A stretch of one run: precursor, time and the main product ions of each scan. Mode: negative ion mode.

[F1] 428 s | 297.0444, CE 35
large (> 20 %): 149.0071; 297.0445; 264.9821; 281.0133 | small (≤ 20 %): 282.9930; 265.9826; 150.0066; 282.0133; 223.0257; 92.9988; 74.9884

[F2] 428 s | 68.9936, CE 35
large (> 20 %): 68.9936 | small (≤ 20 %): 66.0046; 50.0019; 60.0474; 58.9390

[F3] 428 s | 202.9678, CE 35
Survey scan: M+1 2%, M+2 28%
large (> 20 %): 184.0701; 87.0541; 114.0174; 146.0434; 186.0770; 70.0276; 96.0068; 145.0960; 102.0536 | small (≤ 20 %): 58.0278; 89.0608; 74.0226; 128.0329; 88.9502

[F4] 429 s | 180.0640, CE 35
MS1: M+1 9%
large (> 20 %): 180.0642; 163.0375; 119.0478; 72.0069; 93.0323 | small (≤ 20 %): 164.0410; 120.0512; 91.0480; 74.0224; 60.0343

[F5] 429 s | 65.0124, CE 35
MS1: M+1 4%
large (> 20 %): 65.0124 | small (≤ 20 %): 64.0046

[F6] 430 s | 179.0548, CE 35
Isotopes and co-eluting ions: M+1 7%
large (> 20 %): 163.0375; 119.0478; 72.0069; 93.0323 | small (≤ 20 %): 91.0481; 179.0540; 90.0448; 60.0345; 161.0432; 134.0615; 74.0223; 117.0273; 61.0185; 118.0113

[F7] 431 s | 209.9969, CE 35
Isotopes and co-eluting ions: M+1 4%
large (> 20 %): 68.9935; 166.9916; 166.0507 | small (≤ 20 %): 107.9710; 80.0759; 54.0717

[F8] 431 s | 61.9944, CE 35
large (> 20 %): 60.9911; 61.9863

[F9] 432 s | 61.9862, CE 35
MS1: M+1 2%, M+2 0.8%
large (> 20 %): 60.9910; 61.9863

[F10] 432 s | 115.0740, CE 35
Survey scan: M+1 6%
large (> 20 %): 115.0740; 83.0116 | small (≤ 20 %): 71.0117; 66.0327; 86.0223; 59.0119

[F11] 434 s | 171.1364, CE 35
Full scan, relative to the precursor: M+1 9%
large (> 20 %): 171.1365; 78.9568 | small (≤ 20 %): 127.0739; 99.0542; 127.0490; 143.0439; 96.9673; 96.9575; 125.0339

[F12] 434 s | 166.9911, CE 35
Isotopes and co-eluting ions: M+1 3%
large (> 20 %): 68.9936 | small (≤ 20 %): 166.9913

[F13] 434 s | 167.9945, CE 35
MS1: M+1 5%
large (> 20 %): 68.9936 | small (≤ 20 %): 69.9969

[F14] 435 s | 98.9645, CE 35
large (> 20 %): 57.0325; 60.9911; 59.0118; 71.0116 | small (≤ 20 %): 57.0691

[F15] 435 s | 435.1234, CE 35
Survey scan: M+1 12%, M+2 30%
large (> 20 %): 101.0221; 435.1241; 279.1067; 159.0640; 161.0429; 71.0116; 117.0532; 219.0860; 59.0116; 73.0271 | small (≤ 20 %): 83.0112; 51.8987

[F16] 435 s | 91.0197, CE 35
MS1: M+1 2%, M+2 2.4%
large (> 20 %): 74.9885; 91.0198 | small (≤ 20 %): 75.9599; 59.9652; 75.9882

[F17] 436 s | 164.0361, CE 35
large (> 20 %): 149.0071; 77.0044 | small (≤ 20 %): 74.9886; 92.9990; 164.0352; 121.0271; 100.0381; 79.9551; 91.0197

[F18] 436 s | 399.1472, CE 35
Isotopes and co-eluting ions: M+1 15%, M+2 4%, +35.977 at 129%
large (> 20 %): 101.0221; 71.0117; 73.0273; 97.0271; 83.0116; 59.0118; 161.0430 | small (≤ 20 %): 159.0637; 113.0219; 117.0534; 115.0377; 125.0220; 55.0170; 157.0482

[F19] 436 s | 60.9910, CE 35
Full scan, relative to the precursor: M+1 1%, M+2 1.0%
large (> 20 %): 60.9910

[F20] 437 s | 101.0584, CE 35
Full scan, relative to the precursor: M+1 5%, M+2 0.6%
large (> 20 %): 101.0584 | small (≤ 20 %): 56.9938; 60.9911; 73.0271; 57.0324; 90.0674

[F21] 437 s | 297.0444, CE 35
large (> 20 %): 149.0071; 297.0445; 264.9822; 281.0135 | small (≤ 20 %): 282.9926; 265.9824; 150.0066; 183.0748; 223.0254; 282.0128; 92.9988; 139.0850

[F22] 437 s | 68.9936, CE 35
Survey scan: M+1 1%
large (> 20 %): 68.9936 | small (≤ 20 %): 50.0016

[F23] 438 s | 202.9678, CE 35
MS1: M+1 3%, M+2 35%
large (> 20 %): 146.0433; 145.0959; 184.0700; 87.0540; 102.0537; 96.0068; 128.0328; 186.0770; 88.9501; 114.0174 | small (≤ 20 %): 89.0606; 70.0277; 107.0473; 88.0380

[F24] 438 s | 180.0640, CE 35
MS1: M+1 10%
large (> 20 %): 180.0641; 163.0375; 119.0478; 72.0069 | small (≤ 20 %): 93.0322; 164.0407; 91.0481; 120.0510; 74.0223; 60.0342

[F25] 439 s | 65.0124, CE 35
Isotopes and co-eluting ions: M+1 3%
large (> 20 %): 65.0124 | small (≤ 20 %): 64.0046

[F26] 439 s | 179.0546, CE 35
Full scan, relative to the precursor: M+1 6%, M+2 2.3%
large (> 20 %): 163.0375; 119.0478; 72.0069; 179.0541; 93.0322 | small (≤ 20 %): 91.0481; 161.0432; 90.0448; 60.0345; 134.0617; 117.0274; 74.0225; 131.0325; 85.0273

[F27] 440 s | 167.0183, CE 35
large (> 20 %): 68.9936

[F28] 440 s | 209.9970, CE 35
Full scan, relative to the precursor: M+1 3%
large (> 20 %): 68.9936; 166.0516; 166.9913; 170.9851 | small (≤ 20 %): 58.9941; 85.9449; 55.9922

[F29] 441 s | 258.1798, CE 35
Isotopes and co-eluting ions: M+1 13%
large (> 20 %): 258.1799; 214.1899; 130.0849 | small (≤ 20 %): 97.0749; 144.1125; 215.1944; 104.9985; 197.1633; 129.8318; 181.1100; 127.0481; 97.1291; 149.0824

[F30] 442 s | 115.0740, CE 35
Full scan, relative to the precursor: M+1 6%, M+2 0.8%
large (> 20 %): 115.0740; 83.0116 | small (≤ 20 %): 71.0117; 59.0117; 71.0480; 84.0146; 108.8956

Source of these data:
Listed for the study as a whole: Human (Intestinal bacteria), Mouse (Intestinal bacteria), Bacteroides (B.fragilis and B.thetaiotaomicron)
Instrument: Thermo Q-Exactive HF
Study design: Stable isotope-resolved metabolomics of polyamine biosynthesis by gut microbes. Fecal microbes from healthy humans and mice, and single Bacteroides strains, were incubated anaerobically with 13C-labelled inulin. Human and mouse microbiomes are compared.
Sample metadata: material: microbial cells; method: HILIC-HRMS; treatment: 13C-labelled inulin tracer; time: 24 h
Title: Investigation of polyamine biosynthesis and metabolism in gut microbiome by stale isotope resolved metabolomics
